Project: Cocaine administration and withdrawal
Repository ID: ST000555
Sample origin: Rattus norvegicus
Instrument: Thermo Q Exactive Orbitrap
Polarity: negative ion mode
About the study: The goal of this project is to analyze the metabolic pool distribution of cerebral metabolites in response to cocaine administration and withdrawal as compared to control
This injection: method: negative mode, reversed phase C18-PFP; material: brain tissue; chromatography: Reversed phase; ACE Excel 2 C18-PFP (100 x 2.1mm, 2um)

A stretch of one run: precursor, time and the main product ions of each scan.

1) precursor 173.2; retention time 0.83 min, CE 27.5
* 112.9 3
* 129.0 3
* 130.9 100
* 155.0 7
* 173.0 21

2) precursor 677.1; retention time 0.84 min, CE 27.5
* 221.0 4
* 280.9 3
* 323.0 2
* 340.9 38
* 383.2 3
* 424.5 4
* 425.1 10
* 443.0 3
* 484.9 4
* 503.1 100

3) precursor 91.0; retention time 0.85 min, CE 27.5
* 58.9 5
* 71.0 8
* 88.9 3
* 90.9 100

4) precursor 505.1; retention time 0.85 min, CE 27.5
* 161.0 10
* 162.1 4
* 179.0 30
* 180.0 16
* 221.1 6
* 222.1 4
* 250.2 2
* 251.1 2
* 251.8 2
* 280.9 5
* 281.8 4
* 323.2 18
* 324.2 37
* 325.1 6
* 341.0 53
* 341.9 100
* 342.9 6
* 384.1 3
* 425.2 12
* 425.9 22
* 426.9 3
* 443.2 3
* 444.1 3
* 486.1 8

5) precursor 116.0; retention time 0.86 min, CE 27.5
* 116.1 100

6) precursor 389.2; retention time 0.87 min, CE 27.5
* 164.9 49
* 285.1 33
* 328.0 15
* 372.1 100

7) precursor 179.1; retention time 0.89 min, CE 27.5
* 135.4 4
* 136.0 28
* 136.9 1
* 143.0 1
* 150.9 4
* 161.0 1
* 178.9 100

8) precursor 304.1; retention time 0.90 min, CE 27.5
* 110.0 33
* 148.8 6
* 178.1 3
* 180.0 3
* 206.1 5
* 222.1 6
* 224.0 100
* 225.0 10
* 259.9 3

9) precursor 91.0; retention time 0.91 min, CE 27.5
* 59.0 7
* 70.9 8
* 88.9 4
* 91.0 100

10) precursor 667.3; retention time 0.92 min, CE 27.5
* 221.0 8
* 323.2 10
* 324.0 10
* 341.0 68
* 342.0 76
* 343.0 10
* 383.1 90
* 384.1 100
* 385.2 21
* 413.0 7
* 424.7 15
* 425.8 25
* 426.8 5
* 442.9 26
* 444.0 45
* 445.1 11
* 485.2 24
* 486.2 48
* 487.1 17
* 503.2 16
* 504.1 44
* 546.2 6
* 587.1 6
* 588.1 35
* 589.2 7
* 605.6 10
* 648.0 80
* 649.0 13

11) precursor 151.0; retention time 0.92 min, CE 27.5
* 108.0 3
* 151.1 100

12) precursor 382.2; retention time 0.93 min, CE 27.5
* 115.0 5
* 134.0 14
* 206.0 100
* 207.0 9
* 231.9 3
* 250.0 31
* 251.1 4
* 266.1 15
* 267.1 2
* 364.1 6

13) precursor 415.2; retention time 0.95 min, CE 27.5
* 131.0 6
* 142.9 20
* 149.0 3
* 161.0 18
* 178.9 100
* 221.1 8
* 235.1 15
* 253.2 36
* 263.0 4
* 281.0 2
* 323.2 2
* 340.8 3
* 354.8 3

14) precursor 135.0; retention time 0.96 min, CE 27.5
* 73.1 6
* 89.0 4
* 91.0 100
* 102.0 3
* 103.1 3
* 107.1 4
* 117.0 6
* 135.0 76

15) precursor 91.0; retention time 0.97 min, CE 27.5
* 59.0 6
* 70.9 8
* 89.0 4
* 90.9 100

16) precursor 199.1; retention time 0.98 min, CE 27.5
* 127.1 2
* 155.0 100
* 156.1 8
* 181.0 5
* 199.1 4

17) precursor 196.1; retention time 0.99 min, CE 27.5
* 78.9 25
* 109.0 2
* 129.0 2
* 134.1 8
* 135.0 31
* 151.9 50
* 152.9 4
* 177.0 9
* 179.0 100
* 180.1 4

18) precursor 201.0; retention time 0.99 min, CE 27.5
* 156.0 100

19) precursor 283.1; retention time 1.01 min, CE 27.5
* 150.9 100
* 151.9 4

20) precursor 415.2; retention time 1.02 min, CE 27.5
* 125.1 2
* 131.1 6
* 143.1 12
* 149.1 2
* 161.0 12
* 178.9 100
* 180.1 2
* 221.0 33
* 233.1 3
* 235.0 12
* 250.5 3
* 253.2 10
* 263.1 2
* 280.6 13
* 281.2 3
* 323.2 7
* 340.3 3
* 341.0 12
* 378.2 3
* 379.4 8
* 396.2 63
* 397.1 21
* 398.1 4

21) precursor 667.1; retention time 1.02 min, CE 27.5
* 221.0 13
* 222.1 3
* 280.9 8
* 323.1 19
* 324.2 6
* 341.0 74
* 342.0 39
* 383.1 44
* 384.3 17
* 413.6 2
* 424.2 3
* 425.0 16
* 426.0 12
* 443.0 17
* 444.0 16
* 485.2 40
* 486.2 9
* 503.0 96
* 504.0 100
* 505.1 4
* 545.2 6
* 546.3 8
* 586.9 5
* 588.0 24
* 604.7 9
* 606.1 16
* 647.2 5
* 648.1 12

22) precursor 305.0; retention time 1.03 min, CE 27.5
* 110.9 100

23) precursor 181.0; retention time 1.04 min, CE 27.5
* 122.0 5
* 137.0 3
* 137.9 65
* 138.9 4
* 180.9 100

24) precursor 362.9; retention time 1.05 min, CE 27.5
* 181.1 100

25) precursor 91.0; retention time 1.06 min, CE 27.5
* 58.9 7
* 70.9 10
* 89.0 5
* 91.0 100

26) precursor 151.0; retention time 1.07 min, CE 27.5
* 50.2 49
* 100.0 46
* 135.9 2
* 151.0 100

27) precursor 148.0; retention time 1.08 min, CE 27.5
* 91.9 1
* 100.0 2
* 119.0 4
* 120.0 4
* 128.9 1
* 130.0 1
* 148.0 100

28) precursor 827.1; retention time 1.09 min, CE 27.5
* 323.0 100
* 425.2 2
* 443.0 5
* 502.8 35
* 545.3 12
* 587.0 35
* 604.9 12
* 665.0 69
* 707.3 20
* 749.1 30
* 767.0 12
* 809.1 3

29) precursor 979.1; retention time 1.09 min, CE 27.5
* 323.0 9
* 502.8 5
* 586.9 5
* 605.0 2
* 664.9 21
* 707.3 3
* 749.1 6
* 767.0 5
* 827.1 100
* 828.1 4
* 829.1 5

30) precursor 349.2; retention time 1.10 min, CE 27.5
* 145.0 3
* 187.0 65
* 259.1 100
* 289.2 3
* 313.2 3
* 331.1 3
